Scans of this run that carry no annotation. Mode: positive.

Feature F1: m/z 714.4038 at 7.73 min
286.176=999,215.138=668,714.406=626,357.212=544,287.178=196,133.083=162,358.213=160,470.298=155,159.092=149,668.431=147,360.191=141,177.111=122,288.185=116,569.362=113

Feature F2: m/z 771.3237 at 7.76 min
771.328=999,584.244=360,449.174=320,585.246=153,170.083=108,250.144=102,130.031=101,188.092=96,232.135=95,128.070=78,407.223=72,215.109=63,586.242=48,464.183=47

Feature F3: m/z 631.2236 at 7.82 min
187.000=999,170.081=623,188.091=527,299.083=425,332.053=357,411.160=356,444.140=300,128.069=230,281.078=205,631.226=164,133.085=130,124.080=95,110.058=94,95.083=91

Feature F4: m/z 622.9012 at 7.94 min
286.176=999,215.140=593,133.085=578,622.903=458,177.113=443,357.212=386,494.332=383,456.282=327,268.165=314,381.251=228,191.126=222,124.077=193,153.099=191,569.368=175

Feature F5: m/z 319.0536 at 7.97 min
319.055=999,99.079=937,134.095=747,205.132=712,95.083=619,299.052=460,101.102=277,235.087=245,185.994=242,114.088=235,206.134=225,129.100=211,200.979=211,170.968=207

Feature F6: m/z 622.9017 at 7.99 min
133.085=999,102.066=490,177.112=468,124.079=454,109.073=302,129.091=194,131.088=184,191.127=174,286.174=172,175.098=147,153.100=144,168.108=128,146.092=120,160.110=115

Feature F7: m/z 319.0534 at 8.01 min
319.056=999,95.083=851,99.079=465,299.050=428,97.037=382,171.022=376,235.092=308,105.068=256,129.100=235,96.086=219,141.012=193,203.049=167,300.049=163,142.015=150

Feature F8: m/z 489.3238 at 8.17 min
489.324=999,475.327=385,286.176=372,439.788=289,475.826=213,357.215=210,440.292=193,432.782=180,215.138=180,391.261=169,199.180=152,143.082=134,213.158=134,124.079=130

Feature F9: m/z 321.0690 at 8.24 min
321.069=999,187.963=191,131.972=83,159.969=50,213.014=32,95.084=28,186.969=25,281.023=22,277.009=22,188.967=21,187.984=20,186.998=19,225.018=18,131.991=17

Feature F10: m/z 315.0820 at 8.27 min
185.968=999,129.977=525,157.973=375,167.060=196,185.991=134,187.964=95,95.083=93,266.129=78,185.071=66,186.971=66,202.994=57,195.055=46,131.973=46,271.086=37

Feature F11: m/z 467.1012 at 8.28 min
318.062=999,327.067=535,328.065=251,319.057=134,131.086=121,133.084=120,326.047=120,124.079=117,177.112=105,109.073=102,311.070=89,153.097=86,146.092=70,235.155=69

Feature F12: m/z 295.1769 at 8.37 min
186.999=999,95.084=164,185.992=127,281.078=72,213.015=69,154.018=58,131.993=52,212.007=46,295.178=44,188.002=42,225.015=38,220.088=37,184.983=30,192.093=22

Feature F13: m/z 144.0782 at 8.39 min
117.054=999,115.053=925,144.080=671,121.964=388,97.966=380,141.113=350,116.971=343,117.069=306,129.931=306,118.067=298,113.087=291,127.056=283,104.060=276,104.047=254

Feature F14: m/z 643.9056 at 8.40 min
133.085=999,177.112=534,124.079=288,102.065=265,131.088=248,423.259=237,109.074=233,310.177=199,146.093=175,147.100=158,168.106=158,197.128=153,153.101=151,437.192=130

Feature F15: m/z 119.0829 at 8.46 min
105.068=999,103.051=604,109.943=495,105.043=380,99.947=300,104.056=135,103.127=55,101.989=50

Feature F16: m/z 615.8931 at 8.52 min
615.895=999,133.085=802,177.112=491,124.079=449,102.065=325,131.087=266,153.100=217,146.093=212,147.100=183,168.107=160,175.114=155,268.162=146,109.074=143,191.127=141

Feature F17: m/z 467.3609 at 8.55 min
185.080=999,234.186=889,122.094=778,177.110=673,186.085=587,133.084=487,157.083=472,124.078=417,144.079=381,97.063=377,129.102=371,402.220=331,357.812=316,109.072=291

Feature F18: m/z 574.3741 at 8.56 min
133.084=999,574.376=470,177.111=411,124.079=314,131.087=309,102.066=290,153.100=274,146.092=250,109.073=230,147.100=178,171.112=175,284.196=169,286.176=157,219.140=141

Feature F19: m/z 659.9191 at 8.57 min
133.085=999,338.208=395,451.291=348,239.137=345,177.111=283,124.079=280,131.086=245,168.103=224,286.177=207,147.101=179,102.066=167,109.074=142,129.090=133,191.128=132

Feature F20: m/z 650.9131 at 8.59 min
133.085=999,239.139=519,124.079=465,177.112=361,168.103=361,338.207=319,102.066=265,109.074=226,286.176=209,131.087=203,321.070=180,146.092=168,357.211=168,451.292=159

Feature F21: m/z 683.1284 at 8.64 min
353.059=999,133.085=779,177.112=318,124.079=256,95.084=240,131.087=229,102.066=212,109.073=208,153.101=168,147.100=164,129.090=157,146.092=155,354.063=128,331.076=124

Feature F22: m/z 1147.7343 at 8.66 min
1147.735=999,1054.637=289,262.121=207,107.964=184,369.227=181,357.213=173,751.459=170,835.554=161,437.193=147,579.388=141,832.245=139,864.543=139,1033.387=139,359.696=136

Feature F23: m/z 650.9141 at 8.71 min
133.084=999,338.208=795,286.175=751,177.112=525,451.292=500,239.139=484,550.359=414,357.213=405,168.102=396,324.191=353,456.282=318,296.197=294,437.275=294,310.213=267

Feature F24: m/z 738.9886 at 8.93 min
338.207=999,239.139=753,451.290=697,133.084=495,388.256=395,168.102=276,339.210=266,564.375=262,310.211=243,437.191=229,177.111=219,275.172=218,738.997=218,452.294=151

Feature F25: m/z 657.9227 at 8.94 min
338.207=999,239.139=622,451.291=589,286.176=516,357.212=303,310.213=302,133.084=287,168.102=278,564.376=250,339.209=202,456.282=187,452.294=158,177.111=153,296.197=147

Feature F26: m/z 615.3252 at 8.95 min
133.085=999,615.327=357,102.066=318,124.079=308,109.074=275,131.087=270,177.112=260,153.101=212,147.100=193,103.073=162,250.143=160,129.089=134,191.128=130,128.070=110

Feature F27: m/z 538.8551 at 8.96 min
133.085=999,177.112=607,102.065=539,124.079=530,131.087=454,109.074=389,146.093=318,103.072=281,153.101=266,168.108=255,129.089=228,101.058=211,147.099=161,173.117=151

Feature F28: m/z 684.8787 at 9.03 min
680.408=999,133.085=918,239.138=770,168.101=680,680.907=660,177.112=554,338.206=500,124.079=353,630.875=293,140.105=289,147.101=276,153.100=216,129.090=206,310.212=201

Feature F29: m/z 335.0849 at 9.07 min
335.088=999,105.069=345,105.030=141,144.080=108,149.058=104,131.996=101,129.100=92,282.045=85,187.965=82,185.069=80,161.133=78,121.064=75,323.067=75,200.094=73

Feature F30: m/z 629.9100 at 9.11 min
133.085=999,629.911=499,177.112=485,124.079=360,103.074=330,314.208=287,131.087=275,146.093=266,147.100=199,109.074=187,153.099=178,102.066=178,160.109=165,335.084=164

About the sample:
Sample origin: Xenorhabdus
Instrument: impact
Preparation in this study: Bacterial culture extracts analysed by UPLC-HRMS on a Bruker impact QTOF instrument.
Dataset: Xenorhabdus Photorhabdus GoetheUni
Keywords: Xenorhabdus, Photorhabus
MassIVE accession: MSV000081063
